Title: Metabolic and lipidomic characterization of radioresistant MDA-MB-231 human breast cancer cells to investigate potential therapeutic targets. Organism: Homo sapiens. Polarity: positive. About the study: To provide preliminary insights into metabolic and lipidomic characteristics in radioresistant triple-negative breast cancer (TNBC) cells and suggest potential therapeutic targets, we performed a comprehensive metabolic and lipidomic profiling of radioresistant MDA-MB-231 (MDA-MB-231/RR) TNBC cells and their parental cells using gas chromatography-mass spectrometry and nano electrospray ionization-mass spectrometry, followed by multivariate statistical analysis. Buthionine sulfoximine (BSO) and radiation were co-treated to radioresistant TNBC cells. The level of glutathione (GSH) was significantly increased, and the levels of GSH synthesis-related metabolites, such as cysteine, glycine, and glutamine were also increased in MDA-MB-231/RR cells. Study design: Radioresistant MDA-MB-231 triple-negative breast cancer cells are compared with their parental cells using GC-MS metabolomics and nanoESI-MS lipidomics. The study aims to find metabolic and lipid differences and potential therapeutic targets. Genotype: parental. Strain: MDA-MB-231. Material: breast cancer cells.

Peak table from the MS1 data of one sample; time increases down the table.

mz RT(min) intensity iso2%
578.1 1.47 9.8e3 -
647.2 1.47 9.8e3 -
662.9 1.47 9.6e3 -
806.6 1.47 9.5e3 -
590.8 1.47 9.4e3 -
606.7 1.47 9.3e3 -
798.6 1.47 9.3e3 -
611.8 1.47 9.3e3 -
802.6 1.48 2.0e4 -
818.6 1.48 1.0e4 -
800.5 1.48 1.8e4 -
819.6 1.48 1.8e4 -
788.4 1.48 1.8e4 -
758.7 1.48 1.6e4 -
818.3 1.48 1.5e4 -
746.6 1.48 1.5e4 -
734.5 1.48 1.4e4 -
816.6 1.48 1.4e4 -
782.6 1.48 1.3e4 -
782.3 1.48 1.2e4 -
784.4 1.48 1.2e4 -
808.6 1.48 1.2e4 -
824.8 1.48 1.2e4 -
1009.0 1.48 1.2e4 -
532.1 1.48 1.2e4 -
720.4 1.48 1.1e4 -
833.3 1.48 1.1e4 -
809.6 1.48 1.1e4 -
532.4 1.48 1.0e4 -
817.1 1.48 1.0e4 -
768.6 1.48 1.0e4 -
985.1 1.48 9.3e3 -
819.3 1.48 2.0e4 -
1009.3 1.48 1.6e4 -
758.5 1.48 1.6e4 -
784.7 1.48 1.5e4 -
800.2 1.48 1.4e4 -
786.0 1.48 1.3e4 -
826.2 1.48 1.3e4 -
585.2 1.48 1.2e4 -
799.9 1.48 1.2e4 -
747.5 1.48 1.2e4 -
611.3 1.48 1.1e4 -
1014.2 1.48 1.1e4 -
834.6 1.48 1.1e4 -
504.6 1.48 1.0e4 -
775.4 1.48 1.0e4 -
774.5 1.48 1.0e4 -
833.7 1.48 1.0e4 -
825.1 1.48 9.8e3 -
1035.4 1.48 9.8e3 -
819.0 1.49 1.8e4 -
789.2 1.49 1.4e4 -
507.0 1.52 1.5e4 -
615.8 1.53 1.7e4 -
760.8 1.53 1.4e4 -
609.8 1.53 1.1e4 -
613.5 1.53 1.6e4 -
617.5 1.53 1.5e4 -
611.6 1.53 1.4e4 -
595.5 1.53 1.1e4 -
507.9 1.53 1.0e4 -
631.7 1.53 1.0e4 -
627.6 1.53 1.0e4 -
627.3 1.53 1.0e4 -
601.4 1.53 9.8e3 -
761.7 1.55 2.1e4 -
788.3 1.55 2.0e4 -
616.5 1.55 2.0e4 -
802.4 1.55 1.9e4 30
617.1 1.55 1.9e4 -
801.9 1.55 1.8e4 -
615.4 1.55 1.8e4 -
614.9 1.55 1.7e4 -
612.4 1.55 1.7e4 -
616.2 1.55 1.6e4 -
614.4 1.55 1.6e4 -
612.7 1.55 1.6e4 -
618.3 1.55 1.5e4 -
618.6 1.55 1.5e4 -
611.9 1.55 1.5e4 -
633.2 1.55 1.4e4 -
610.8 1.55 1.4e4 -
820.2 1.55 1.4e4 -
634.5 1.55 1.4e4 -
619.0 1.55 1.4e4 -
805.1 1.55 1.4e4 -
596.7 1.55 1.3e4 -
805.5 1.55 1.3e4 -
610.3 1.55 1.3e4 -
632.2 1.55 1.3e4 -
824.0 1.55 1.3e4 -
633.6 1.55 1.3e4 -
596.2 1.55 1.3e4 -
597.3 1.55 1.2e4 -
789.3 1.55 1.2e4 -
628.6 1.55 1.2e4 -
630.0 1.55 1.2e4 -
630.5 1.55 1.1e4 -
631.3 1.55 1.1e4 -
629.4 1.55 1.1e4 -
826.1 1.55 1.1e4 -
648.5 1.55 1.1e4 -
733.8 1.55 1.1e4 -
594.2 1.55 1.1e4 -
619.6 1.55 1.1e4 -
597.8 1.55 1.1e4 -
594.6 1.55 1.0e4 -
601.6 1.55 1.0e4 -
509.0 1.55 1.0e4 -
648.9 1.55 1.0e4 -
598.2 1.55 1.0e4 -
648.0 1.55 9.8e3 -
626.8 1.55 9.8e3 -
628.1 1.55 9.8e3 -
626.4 1.55 9.7e3 -
646.6 1.55 9.6e3 -
1013.0 1.55 9.6e3 -
508.6 1.55 9.6e3 -
635.5 1.55 9.6e3 19
649.3 1.55 9.4e3 -
599.8 1.55 9.4e3 -
626.1 1.55 9.3e3 -
615.4 1.56 1.2e4 -
786.6 1.57 1.6e4 -
787.2 1.57 1.6e4 -
1011.3 1.57 1.3e4 -
615.1 1.57 1.3e4 -
1011.6 1.57 1.3e4 -
507.9 1.57 1.2e4 -
631.1 1.57 1.2e4 -
595.0 1.57 1.1e4 -
630.7 1.57 1.1e4 -
614.6 1.57 1.1e4 -
800.7 1.57 1.1e4 -
1010.9 1.57 1.0e4 -
802.1 1.57 9.8e3 -
818.9 1.57 9.5e3 -
592.7 1.57 9.3e3 -
615.4 1.61 1.1e4 -
803.5 1.61 1.6e4 24
611.9 1.61 1.6e4 -
613.9 1.61 1.4e4 -
609.8 1.61 1.3e4 -
627.8 1.61 1.2e4 -
610.9 1.61 1.2e4 -
596.2 1.61 1.2e4 -
594.2 1.61 1.1e4 -
732.9 1.61 1.0e4 -
625.8 1.61 9.9e3 -
507.4 1.61 1.6e4 23
760.9 1.61 1.5e4 27
631.9 1.61 1.3e4 -
801.5 1.61 1.3e4 -
617.9 1.61 1.3e4 -
595.9 1.61 1.2e4 -
787.7 1.61 1.2e4 -
786.9 1.61 9.8e3 -
1012.0 1.61 9.4e3 -
615.8 1.62 1.8e4 -
633.7 1.62 1.2e4 -
615.0 1.63 1.1e4 -
617.6 1.64 1.0e4 -
787.3 1.68 1.7e4 -
786.8 1.68 1.6e4 -
788.4 1.68 1.4e4 -
732.4 1.68 1.4e4 18
610.6 1.68 1.3e4 -
786.4 1.68 1.3e4 -
610.1 1.68 1.2e4 -
819.0 1.68 1.2e4 -
825.4 1.68 1.1e4 -
1011.9 1.68 1.1e4 -
782.6 1.68 1.1e4 -
734.5 1.68 1.1e4 -
800.9 1.68 1.1e4 -
595.0 1.68 1.1e4 -
784.5 1.68 1.1e4 -
785.4 1.68 1.0e4 -
800.2 1.68 1.0e4 -
761.2 1.68 9.8e3 -
789.1 1.68 9.8e3 -
578.4 1.68 9.5e3 -
1012.0 1.69 2.0e4 -
819.8 1.69 1.8e4 -
820.2 1.69 1.7e4 -
612.5 1.69 1.7e4 -
616.2 1.69 1.6e4 -
617.0 1.69 1.6e4 -
508.5 1.69 1.6e4 -
824.0 1.69 1.5e4 -
507.9 1.69 1.5e4 -
508.3 1.69 1.5e4 -
509.1 1.69 1.5e4 -
613.4 1.69 1.5e4 -
614.0 1.69 1.5e4 -
613.0 1.69 1.5e4 -
783.5 1.69 1.4e4 -
615.7 1.69 1.4e4 -
612.2 1.69 1.4e4 -
611.9 1.69 1.4e4 -
617.5 1.69 1.4e4 -
611.6 1.69 1.4e4 -
825.9 1.69 1.4e4 -
618.8 1.69 1.4e4 -
632.3 1.69 1.4e4 -
759.6 1.69 1.3e4 -
611.2 1.69 1.3e4 -
632.7 1.69 1.3e4 -
596.6 1.69 1.3e4 -
597.1 1.69 1.3e4 -
634.8 1.69 1.2e4 -
634.5 1.69 1.2e4 -
633.9 1.69 1.2e4 -
595.4 1.69 1.2e4 -
628.8 1.69 1.1e4 -
628.3 1.69 1.1e4 -
635.3 1.69 1.1e4 -
594.6 1.69 1.1e4 -
648.4 1.69 1.1e4 -
597.5 1.69 1.1e4 -
633.2 1.69 1.1e4 -
580.7 1.69 1.0e4 -
790.0 1.69 1.0e4 -
630.5 1.69 1.0e4 -
601.3 1.69 1.0e4 -
786.2 1.69 1.0e4 -
631.0 1.69 1.0e4 -
819.5 1.69 1.0e4 -
597.9 1.69 9.9e3 -
809.2 1.69 9.9e3 -
785.7 1.69 9.7e3 -
818.1 1.69 9.7e3 -
631.9 1.69 9.7e3 -
626.3 1.69 9.6e3 -
594.3 1.69 9.5e3 -
785.3 1.69 9.5e3 -
626.6 1.69 9.4e3 -
598.6 1.69 9.3e3 -
804.3 1.73 2.0e4 27
614.9 1.73 1.6e4 -
612.5 1.73 1.6e4 -
614.2 1.73 1.6e4 -
788.4 1.73 1.5e4 -
613.2 1.73 1.5e4 -
615.3 1.73 1.5e4 -
611.9 1.73 1.4e4 -
611.5 1.73 1.4e4 -
618.4 1.73 1.4e4 -
734.0 1.73 1.4e4 -
617.3 1.73 1.4e4 -
802.3 1.73 1.3e4 -
787.8 1.73 1.3e4 -
618.0 1.73 1.3e4 -
597.8 1.73 1.2e4 -
610.4 1.73 1.2e4 -
596.1 1.73 1.2e4 -
632.5 1.73 1.2e4 -
632.1 1.73 1.2e4 -
627.9 1.73 1.1e4 -
628.7 1.73 1.1e4 -
633.2 1.73 1.1e4 -
628.4 1.73 1.1e4 -
820.2 1.73 1.1e4 -
595.3 1.73 1.1e4 -
610.1 1.73 1.1e4 -
629.4 1.73 1.1e4 -
632.9 1.73 1.1e4 -
629.6 1.73 1.1e4 -
629.9 1.73 1.1e4 -
597.1 1.73 1.1e4 -
594.5 1.73 1.1e4 -
634.3 1.73 1.0e4 -
631.2 1.73 1.0e4 -
631.9 1.73 1.0e4 -
627.4 1.73 1.0e4 -
594.9 1.73 1.0e4 -
598.1 1.73 1.0e4 -
630.6 1.73 9.9e3 -
635.1 1.73 9.7e3 -
601.3 1.73 9.7e3 -
759.7 1.73 9.5e3 -
626.1 1.73 9.4e3 -
1013.1 1.75 2.1e4 -
532.1 1.75 2.0e4 -
788.5 1.75 1.7e4 -
1009.6 1.75 1.5e4 -
985.5 1.75 1.4e4 -
759.6 1.75 1.2e4 -
720.4 1.75 1.2e4 -
595.1 1.75 1.2e4 -
578.9 1.75 1.1e4 -
816.5 1.75 1.1e4 -
585.2 1.75 1.1e4 -
798.9 1.75 1.1e4 -
816.8 1.75 1.1e4 -
833.1 1.75 1.0e4 -
1035.7 1.75 1.0e4 -
720.7 1.75 9.5e3 -
787.9 1.75 2.0e4 -
801.8 1.75 2.0e4 -
819.7 1.75 1.9e4 -
758.6 1.75 1.5e4 -
818.5 1.75 1.5e4 -
758.8 1.75 1.5e4 -
818.2 1.75 1.4e4 -
782.7 1.75 1.4e4 -
608.6 1.75 1.3e4 -
782.4 1.75 1.3e4 -
746.4 1.75 1.3e4 -
1014.4 1.75 1.2e4 -
1009.3 1.75 1.2e4 -
758.3 1.75 1.2e4 -
746.7 1.75 1.1e4 -
759.1 1.75 1.1e4 -
817.7 1.75 1.1e4 -
810.5 1.75 1.1e4 -
585.0 1.75 1.1e4 -
609.8 1.75 1.1e4 -
1036.0 1.75 1.0e4 -
563.2 1.75 1.0e4 -
768.6 1.75 1.0e4 -
748.5 1.75 9.9e3 -
759.3 1.75 9.7e3 -
1035.1 1.75 9.4e3 -
818.7 1.76 1.8e4 -
1010.5 1.76 1.7e4 -
734.6 1.76 1.6e4 -
824.7 1.76 1.4e4 -
800.0 1.76 1.4e4 -
784.6 1.76 1.3e4 -
785.9 1.76 1.3e4 -
611.0 1.76 1.3e4 -
785.6 1.76 1.3e4 -
1010.1 1.76 1.3e4 -
810.3 1.76 1.2e4 -
816.2 1.76 1.2e4 -
610.7 1.76 1.2e4 -
758.1 1.76 1.2e4 -
826.5 1.76 1.2e4 -
594.4 1.76 1.1e4 -
784.9 1.76 1.1e4 -
626.8 1.76 1.1e4 -
834.4 1.76 1.1e4 -
733.3 1.76 1.1e4 -
824.4 1.76 1.1e4 -
817.4 1.76 1.0e4 -
796.7 1.76 1.0e4 -
594.1 1.76 1.0e4 -
593.7 1.76 1.0e4 -
607.6 1.76 9.9e3 -
625.1 1.76 9.9e3 -
609.1 1.76 9.9e3 -
592.4 1.76 9.6e3 -
832.5 1.76 9.6e3 -
608.1 1.76 9.6e3 -
593.2 1.76 9.5e3 -
592.1 1.76 9.5e3 -
791.1 1.77 2.0e4 -
735.0 1.77 1.8e4 -
735.5 1.77 1.7e4 -
734.4 1.77 1.6e4 -
616.1 1.77 1.5e4 -
614.3 1.77 1.5e4 -
808.0 1.77 1.5e4 -
612.1 1.77 1.5e4 -
615.4 1.77 1.4e4 -
617.3 1.77 1.4e4 -
612.7 1.77 1.4e4 -
825.3 1.77 1.4e4 -
613.0 1.77 1.4e4 -
617.0 1.77 1.4e4 -
617.9 1.77 1.3e4 -
611.5 1.77 1.3e4 -
616.7 1.77 1.3e4 -
822.6 1.77 1.3e4 -
616.3 1.77 1.3e4 -
618.7 1.77 1.3e4 -
598.0 1.77 1.3e4 -
784.2 1.77 1.3e4 -
596.6 1.77 1.3e4 -
823.0 1.77 1.3e4 -
595.5 1.77 1.3e4 -
631.2 1.77 1.2e4 -
596.2 1.77 1.2e4 -
826.9 1.77 1.2e4 -
812.1 1.77 1.2e4 -
785.2 1.77 1.2e4 -
598.3 1.77 1.2e4 -
825.9 1.77 1.2e4 -
808.4 1.77 1.2e4 -
594.8 1.77 1.2e4 -
610.1 1.77 1.2e4 -
809.9 1.77 1.2e4 -
595.8 1.77 1.2e4 -
628.5 1.77 1.2e4 -
600.6 1.77 1.2e4 -
811.3 1.77 1.2e4 -
810.8 1.77 1.1e4 -
836.0 1.77 1.1e4 -
